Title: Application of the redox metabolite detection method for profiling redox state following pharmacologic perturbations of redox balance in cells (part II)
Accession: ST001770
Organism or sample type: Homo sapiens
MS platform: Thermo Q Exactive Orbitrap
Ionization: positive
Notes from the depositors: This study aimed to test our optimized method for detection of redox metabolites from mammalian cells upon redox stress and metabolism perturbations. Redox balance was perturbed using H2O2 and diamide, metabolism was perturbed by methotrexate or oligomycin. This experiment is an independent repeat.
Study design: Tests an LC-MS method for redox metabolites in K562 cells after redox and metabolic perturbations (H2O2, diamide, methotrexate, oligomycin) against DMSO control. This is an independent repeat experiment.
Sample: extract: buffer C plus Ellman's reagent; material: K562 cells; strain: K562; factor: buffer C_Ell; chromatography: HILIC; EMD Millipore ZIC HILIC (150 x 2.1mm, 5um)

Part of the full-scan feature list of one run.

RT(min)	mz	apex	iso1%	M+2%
18.89	462.146	1.4e5	-	-
18.89	895.782	1.3e5	-	-
18.89	374.857	1.3e5	-	-
18.89	70.753	1.2e5	-	-
18.89	234.821	9.9e4	-	-
18.92	393.863	1.1e6	-	-
18.92	499.827	1.0e6	-	-
18.92	212.935	9.0e5	-	-
18.92	634.819	8.5e5	-	-
18.92	707.810	8.2e5	-	-
18.92	342.885	7.6e5	-	-
18.92	612.836	7.3e5	17	-
18.92	528.855	7.1e5	-	-
18.92	729.792	6.7e5	-	-
18.92	833.784	6.2e5	-	-
18.92	780.801	5.9e5	-	-
18.92	594.801	5.8e5	-	-
18.92	559.855	5.7e5	-	-
18.92	583.810	5.4e5	-	-
18.92	771.783	5.3e5	-	-
18.92	866.757	4.6e5	-	-
18.92	910.722	4.5e5	-	-
18.92	932.702	4.4e5	-	-
18.92	950.737	4.3e5	-	-
18.92	824.765	4.2e5	-	-
18.92	811.801	4.1e5	-	-
18.92	886.764	4.0e5	-	-
18.92	848.719	3.7e5	-	-
18.92	855.764	3.5e5	-	-
18.92	870.700	3.4e5	-	-
18.92	837.726	3.2e5	-	-
18.92	968.774	3.2e5	-	-
18.92	877.746	2.9e5	-	-
18.92	835.756	2.5e5	-	-
18.92	822.739	2.4e5	-	-
18.92	666.321	2.3e5	-	-
18.92	444.873	2.1e5	-	-
18.92	677.311	2.1e5	-	-
18.92	773.755	2.0e5	-	-
18.92	899.727	1.8e5	-	-
18.92	540.348	1.7e5	-	-
18.92	488.868	1.6e5	-	-
18.92	510.850	1.5e5	-	-
18.92	959.755	1.5e5	-	-
18.92	635.320	1.4e5	-	-
18.92	719.803	1.4e5	-	-
18.92	73.196	1.3e5	-	-
18.92	75.200	1.1e5	-	-
18.92	72.758	1.0e5	-	-
18.92	80.085	7.6e4	-	-
18.92	80.084	6.2e4	-	-
18.96	561.828	8.5e5	-	-
18.96	844.773	8.1e5	-	-
18.96	928.756	8.0e5	-	-
18.96	605.791	7.6e5	-	-
18.96	413.873	7.1e5	-	-
18.96	749.800	7.0e5	-	-
18.96	800.810	6.7e5	-	-
18.96	656.801	6.5e5	-	-
18.96	685.827	6.2e5	-	-
18.96	413.859	6.1e5	-	-
18.96	477.846	5.7e5	-	-
18.96	128.992	4.7e5	-	-
18.96	274.897	4.7e5	-	-
18.96	813.774	4.5e5	-	-
18.96	667.792	4.2e5	-	-
18.96	864.782	3.9e5	-	-
18.96	769.809	3.7e5	-	-
18.96	793.764	3.7e5	-	-
18.96	897.756	3.5e5	-	-
18.96	853.791	3.1e5	-	-
18.96	128.945	3.0e5	-	-
18.96	815.746	2.5e5	-	-
18.96	128.937	2.4e5	-	-
18.96	700.765	2.4e5	-	-
18.96	447.347	2.2e5	-	-
18.96	655.329	2.0e5	-	-
18.96	758.817	1.9e5	-	-
18.96	252.025	1.6e5	-	-
18.96	526.830	1.5e5	-	-
18.96	418.871	1.4e5	-	-
18.96	770.311	1.3e5	-	-
18.96	235.012	1.2e5	-	-
18.96	77.643	1.1e5	-	-
18.96	498.857	1.0e5	-	-
18.96	77.642	8.4e4	-	-
18.96	72.757	7.8e4	-	-
18.99	601.846	9.1e5	-	-
18.99	696.818	8.0e5	-	-
18.99	519.838	7.5e5	-	-
18.99	718.801	6.8e5	-	-
18.99	398.884	6.6e5	-	-
18.99	487.841	6.4e5	-	-
18.99	875.774	6.0e5	-	-
18.99	488.839	5.4e5	-	-
18.99	802.782	4.9e5	-	-
18.99	455.864	4.8e5	-	-
18.99	884.793	4.3e5	-	-
18.99	694.846	4.0e5	-	-
18.99	709.782	4.0e5	-	-
